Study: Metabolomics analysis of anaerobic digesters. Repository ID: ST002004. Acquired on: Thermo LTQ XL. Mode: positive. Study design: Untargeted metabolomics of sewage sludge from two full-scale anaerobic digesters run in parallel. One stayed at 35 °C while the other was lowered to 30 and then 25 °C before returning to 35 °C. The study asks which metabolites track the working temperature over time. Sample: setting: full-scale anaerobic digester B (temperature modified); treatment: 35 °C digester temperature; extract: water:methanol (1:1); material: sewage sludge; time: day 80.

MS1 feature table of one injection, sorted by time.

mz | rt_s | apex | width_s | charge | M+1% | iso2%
358.368 | 408 | 2.5e4 | 41 | - | - | -
247.209 | 408 | 1.8e4 | 32 | - | - | -
578.418 | 408 | 1.4e4 | 12 | 2 | 79 | -
607.439 | 408 | 1.1e4 | 23 | - | - | -
588.408 | 408 | 1.0e4 | 13 | - | - | -
114.091 | 408 | 9.6e3 | 7 | - | - | -
567.329 | 408 | 9.5e3 | 16 | - | - | -
170.128 | 408 | 8.9e3 | 10 | - | - | -
586.290 | 408 | 8.7e3 | 8 | - | - | -
688.485 | 408 | 8.2e3 | 17 | - | - | -
218.211 | 409 | 4.3e4 | 15 | - | - | -
278.211 | 410 | 1.9e4 | 17 | - | - | -
274.268 | 410 | 1.4e4 | 16 | - | - | -
246.206 | 411 | 1.2e5 | 32 | - | - | -
165.109 | 411 | 3.6e4 | 6 | - | - | -
60.044 | 412 | 3.3e5 | 5 | - | - | -
435.250 | 412 | 1.1e4 | 35 | - | - | -
630.442 | 412 | 1.1e4 | 26 | - | - | -
624.480 | 412 | 8.0e3 | 10 | - | - | -
328.321 | 413 | 2.2e4 | 16 | - | - | -
394.352 | 413 | 9.2e3 | 17 | - | - | -
491.356 | 413 | 8.8e3 | 6 | - | - | -
200.237 | 414 | 1.6e5 | 9 | 1 | 11 | -
117.113 | 414 | 1.3e4 | 15 | - | - | -
438.379 | 414 | 1.2e4 | 22 | - | - | -
549.397 | 414 | 1.1e4 | 11 | - | - | -
398.275 | 414 | 8.4e3 | 8 | - | - | -
455.347 | 414 | 8.0e3 | 9 | - | - | -
59.061 | 415 | 1.4e4 | 7 | - | - | -
105.042 | 415 | 9.6e3 | 5 | - | - | -
79.989 | 416 | 3.0e5 | 16 | - | - | -
286.310 | 416 | 8.1e3 | 18 | - | - | -
186.221 | 417 | 8.5e4 | 8 | 1 | 10 | -
81.987 | 417 | 1.5e4 | 25 | - | - | -
526.430 | 417 | 9.9e3 | 28 | - | - | -
258.279 | 417 | 3.9e4 | 16 | - | - | -
572.399 | 417 | 1.6e4 | 19 | - | - | -
112.895 | 418 | 1.8e4 | 15 | - | - | -
260.258 | 418 | 1.4e4 | 10 | - | - | -
600.430 | 418 | 1.0e4 | 10 | - | - | -
571.912 | 418 | 8.1e3 | 7 | - | - | -
268.098 | 419 | 1.7e4 | 15 | - | - | -
514.357 | 419 | 1.6e4 | 21 | - | - | -
520.375 | 419 | 1.3e4 | 15 | - | - | -
124.094 | 419 | 1.2e4 | 8 | - | - | -
419.276 | 419 | 1.1e4 | 38 | - | - | -
207.159 | 419 | 8.4e3 | 4 | - | - | -
165.109 | 420 | 3.8e4 | 5 | - | - | -
230.242 | 421 | 1.8e4 | 11 | - | - | -
536.327 | 421 | 8.5e3 | 6 | - | - | -
456.316 | 422 | 1.4e4 | 29 | - | - | -
608.384 | 423 | 4.2e4 | 13 | 1 | 30 | -
114.091 | 423 | 1.3e4 | 12 | - | - | -
60.044 | 424 | 3.9e5 | 13 | - | - | -
398.274 | 424 | 1.3e4 | 17 | - | - | -
461.271 | 424 | 1.2e4 | 20 | - | - | -
326.067 | 424 | 9.3e3 | 22 | - | - | -
629.313 | 425 | 2.4e4 | 13 | - | - | -
739.571 | 425 | 1.2e4 | 13 | - | - | -
334.295 | 425 | 8.6e4 | 11 | 1 | 18 | -
302.269 | 425 | 1.3e4 | 6 | - | - | -
463.302 | 425 | 1.1e4 | 17 | - | - | -
459.351 | 425 | 8.0e3 | 22 | - | - | -
79.989 | 426 | 3.1e5 | 12 | - | - | -
580.352 | 426 | 1.7e4 | 29 | - | - | -
88.075 | 427 | 4.8e4 | 20 | - | - | -
340.236 | 427 | 1.3e4 | 15 | - | - | -
562.342 | 428 | 1.3e4 | 31 | - | - | -
334.274 | 428 | 1.0e4 | 16 | - | - | -
114.892 | 428 | 8.6e3 | 36 | - | - | -
507.329 | 429 | 8.6e3 | 9 | - | - | -
123.091 | 430 | 2.3e5 | 27 | - | - | -
316.196 | 430 | 1.3e4 | 30 | - | - | -
165.109 | 431 | 4.7e4 | 16 | - | - | -
321.152 | 431 | 1.7e4 | 35 | - | - | -
337.126 | 431 | 1.6e4 | 27 | - | - | -
202.216 | 431 | 9.4e3 | 12 | - | - | -
151.096 | 431 | 8.9e3 | 12 | - | - | -
124.087 | 431 | 8.3e3 | 16 | - | - | -
114.091 | 432 | 2.0e4 | 7 | - | - | -
392.222 | 432 | 1.7e4 | 5 | - | - | -
289.256 | 432 | 1.6e4 | 36 | - | - | -
299.189 | 432 | 1.2e4 | 14 | - | - | -
526.430 | 432 | 1.2e4 | 19 | - | - | -
606.368 | 432 | 1.1e4 | 11 | - | - | -
81.044 | 432 | 1.0e4 | 45 | - | - | -
268.097 | 433 | 1.8e4 | 12 | - | - | -
323.206 | 433 | 1.3e4 | 23 | - | - | -
83.060 | 433 | 9.7e3 | 27 | - | - | -
286.273 | 434 | 1.1e5 | 11 | - | - | -
345.188 | 434 | 4.2e4 | 23 | - | - | -
403.230 | 434 | 2.0e4 | 20 | - | - | -
61.047 | 434 | 8.6e3 | 30 | - | - | -
298.186 | 435 | 6.3e4 | 24 | - | - | -
624.379 | 435 | 1.7e4 | 24 | - | - | -
164.115 | 435 | 1.1e4 | 5 | - | - | -
130.159 | 436 | 1.5e5 | 24 | - | - | -
319.115 | 436 | 7.3e4 | 27 | 1 | 21 | -
287.277 | 437 | 1.9e4 | 14 | - | - | -
112.895 | 437 | 1.6e4 | 45 | - | - | -
382.028 | 437 | 8.9e3 | 9 | - | - | -
288.253 | 438 | 8.9e4 | 28 | - | - | -
406.202 | 438 | 1.8e4 | 54 | - | - | -
303.141 | 438 | 1.2e4 | 22 | - | - | -
391.284 | 438 | 1.1e4 | 20 | - | - | -
326.066 | 439 | 1.2e4 | 8 | - | - | -
652.411 | 440 | 4.3e4 | 12 | - | - | -
673.341 | 440 | 2.1e4 | 12 | - | - | -
81.988 | 440 | 1.4e4 | 21 | - | - | -
60.044 | 441 | 4.1e5 | 8 | - | - | -
79.989 | 441 | 3.1e5 | 4 | - | - | -
287.117 | 441 | 6.6e4 | 29 | - | - | -
279.170 | 441 | 4.1e4 | 12 | 1 | 19 | -
325.072 | 441 | 1.1e4 | 55 | - | - | -
258.279 | 441 | 8.1e3 | 5 | - | - | -
287.146 | 442 | 2.2e4 | 20 | - | - | -
502.373 | 442 | 3.5e4 | 44 | 1 | 34 | -
81.044 | 442 | 1.4e4 | 8 | - | - | -
79.989 | 443 | 2.7e5 | 4 | - | - | -
340.259 | 443 | 1.0e5 | 10 | 2 | 34 | -
359.243 | 443 | 1.3e4 | 8 | - | - | -
717.467 | 444 | 3.6e5 | 25 | 1 | 32 | 7
165.109 | 444 | 4.8e4 | 5 | - | - | -
361.229 | 444 | 2.6e4 | 15 | - | - | -
265.154 | 444 | 2.0e4 | 11 | - | - | -
250.180 | 444 | 1.4e4 | 20 | - | - | -
590.425 | 444 | 1.3e4 | 14 | - | - | -
780.454 | 444 | 1.2e4 | 14 | - | - | -
197.164 | 444 | 9.9e3 | 6 | - | - | -
83.060 | 444 | 8.0e3 | 15 | - | - | -
738.568 | 445 | 5.9e4 | 37 | 1 | 31 | -
698.485 | 445 | 2.0e4 | 6 | 2 | 103 | -
399.357 | 445 | 1.4e4 | 12 | - | - | -
754.439 | 445 | 1.3e4 | 29 | - | - | -
653.413 | 445 | 1.2e4 | 14 | - | - | -
378.238 | 446 | 8.1e3 | 5 | - | - | -
358.270 | 447 | 1.7e4 | 12 | - | - | -
274.237 | 447 | 1.4e4 | 20 | - | - | -
737.565 | 448 | 1.3e5 | 45 | - | - | -
753.435 | 448 | 4.0e4 | 28 | - | - | -
261.159 | 448 | 1.6e4 | 13 | - | - | -
697.440 | 448 | 9.3e3 | 20 | - | - | -
258.242 | 449 | 2.0e4 | 8 | - | - | -
361.730 | 449 | 1.8e4 | 7 | - | - | -
260.222 | 449 | 1.5e4 | 30 | - | - | -
102.074 | 449 | 1.2e4 | 11 | - | - | -
419.276 | 449 | 1.1e4 | 92 | - | - | -
328.321 | 449 | 9.3e3 | 14 | - | - | -
131.162 | 449 | 8.2e3 | 6 | - | - | -
194.604 | 449 | 8.1e3 | 9 | - | - | -
398.002 | 449 | 9.9e3 | 30 | - | - | -
114.892 | 449 | 9.0e3 | 13 | - | - | -
123.091 | 450 | 4.1e5 | 20 | - | - | -
199.180 | 450 | 1.2e4 | 14 | - | - | -
66.149 | 450 | 1.0e4 | 65 | - | - | -
202.180 | 450 | 1.0e4 | 12 | - | - | -
165.109 | 451 | 5.5e4 | 6 | - | - | -
286.119 | 451 | 1.8e4 | 16 | - | - | -
325.072 | 451 | 1.2e4 | 13 | - | - | -
685.519 | 451 | 9.3e3 | 6 | - | - | -
359.224 | 452 | 1.0e4 | 4 | - | - | -
370.295 | 453 | 1.7e4 | 21 | - | - | -
262.201 | 453 | 1.7e4 | 15 | - | - | -
197.164 | 453 | 9.9e3 | 22 | - | - | -
69.044 | 453 | 8.2e3 | 12 | - | - | -
155.154 | 454 | 3.1e4 | 21 | - | - | -
755.430 | 454 | 1.4e4 | 19 | - | - | -
717.366 | 454 | 1.3e4 | 12 | - | - | -
124.086 | 454 | 1.1e4 | 38 | - | - | -
247.209 | 455 | 1.6e4 | 20 | - | - | -
289.097 | 455 | 1.0e4 | 13 | - | - | -
382.028 | 456 | 9.7e3 | 10 | - | - | -
326.066 | 456 | 8.9e3 | 12 | - | - | -
79.989 | 457 | 4.0e5 | 14 | - | - | -
696.438 | 457 | 2.4e4 | 20 | - | - | -
331.172 | 457 | 2.2e4 | 20 | - | - | -
120.966 | 457 | 1.7e4 | 12 | - | - | -
378.321 | 457 | 1.6e4 | 26 | - | - | -
286.106 | 457 | 9.7e3 | 13 | - | - | -
69.044 | 457 | 8.3e3 | 17 | - | - | -
165.109 | 458 | 7.5e4 | 6 | 1 | 11 | -
380.254 | 458 | 1.6e4 | 12 | - | - | -
146.980 | 458 | 1.6e4 | 10 | - | - | -
146.093 | 458 | 1.3e4 | 10 | - | - | -
356.352 | 458 | 1.1e4 | 10 | - | - | -
81.044 | 458 | 1.0e4 | 6 | - | - | -
280.174 | 458 | 8.4e3 | 8 | - | - | -
60.044 | 458 | 3.9e5 | 17 | - | - | -
74.096 | 458 | 6.7e4 | 25 | - | - | -
178.133 | 458 | 1.1e4 | 11 | - | - | -
435.251 | 458 | 9.7e3 | 13 | - | - | -
81.988 | 460 | 1.8e4 | 27 | - | - | -
438.378 | 460 | 1.1e4 | 26 | - | - | -
192.141 | 461 | 2.3e4 | 44 | - | - | -
161.107 | 461 | 1.4e4 | 9 | - | - | -
281.116 | 461 | 8.6e3 | 22 | - | - | -
370.179 | 462 | 2.9e4 | 7 | - | - | -
95.024 | 462 | 8.9e3 | 11 | - | - | -
740.463 | 463 | 1.8e4 | 14 | - | - | -
328.321 | 463 | 1.2e4 | 22 | - | - | -
